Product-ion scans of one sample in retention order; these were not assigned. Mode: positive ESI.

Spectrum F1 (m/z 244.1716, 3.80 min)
158.0601 48
159.0675 493
160.0711 128
172.0742 294
173.0834 52
175.0594 50
184.0762 241
185.0847 124
242.1549 195
244.1708 999

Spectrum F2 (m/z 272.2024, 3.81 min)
159.0684 241
160.0706 57
168.0775 52
172.0765 219
173.0797 46
184.0742 216
185.0802 154
186.0930 91
270.1864 365
272.2017 999

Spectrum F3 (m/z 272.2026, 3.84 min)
159.0682 374
160.0743 78
172.0758 235
173.0811 63
174.0858 37
184.0742 383
185.0801 154
186.0903 73
270.1857 386
272.2027 999

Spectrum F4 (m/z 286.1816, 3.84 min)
159.0671 470
172.0799 310
175.0649 206
183.0679 206
184.0758 283
185.0804 184
188.0725 138
198.0911 252
284.1964 194
286.1793 999

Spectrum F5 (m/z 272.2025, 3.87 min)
159.0671 485
160.0711 55
168.0831 45
172.0752 243
175.0620 57
184.0759 197
185.0804 164
186.0891 64
270.1862 310
272.2000 999

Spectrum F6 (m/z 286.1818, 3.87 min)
158.0646 188
159.0693 375
162.0562 237
175.0588 205
176.0638 217
184.0716 328
198.0898 299
199.0947 240
202.0895 322
286.1792 999

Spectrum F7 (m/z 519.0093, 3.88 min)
210.0703 104
258.1765 82
259.1908 47
260.1677 999
261.1706 176
265.1249 55
368.8610 53
395.4747 68
410.1864 47
458.0822 53

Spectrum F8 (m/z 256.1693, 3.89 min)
147.0666 339
159.0680 909
172.0757 587
173.0863 378
175.0666 457
184.0752 576
185.0875 209
186.0602 999
201.0782 288
256.1667 598

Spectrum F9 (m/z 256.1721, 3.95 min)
125.0351 202
146.0573 251
159.0646 787
172.0759 684
184.0772 807
186.0564 999
188.0727 674
189.0793 212
200.0708 236
256.1721 394

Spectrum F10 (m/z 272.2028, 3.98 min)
159.0682 384
160.0721 47
168.0810 26
172.0757 246
173.0812 60
184.0746 312
185.0819 143
186.0909 76
270.1866 380
272.2014 999

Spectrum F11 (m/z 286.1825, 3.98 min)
144.0403 161
159.0679 332
172.0809 301
175.0629 513
176.0677 181
183.0647 158
184.0760 346
198.0882 466
199.0987 145
286.1809 999

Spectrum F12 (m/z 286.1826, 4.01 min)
159.0685 435
162.0526 247
172.0751 218
175.0595 232
176.0705 132
184.0749 346
186.0583 306
188.0732 139
198.0923 283
286.1807 999

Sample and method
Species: Pseudomonas aeruginosa
Acquired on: microTOF LC
Run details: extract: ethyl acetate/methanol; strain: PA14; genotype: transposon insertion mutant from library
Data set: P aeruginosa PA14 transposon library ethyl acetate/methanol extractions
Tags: proteomics
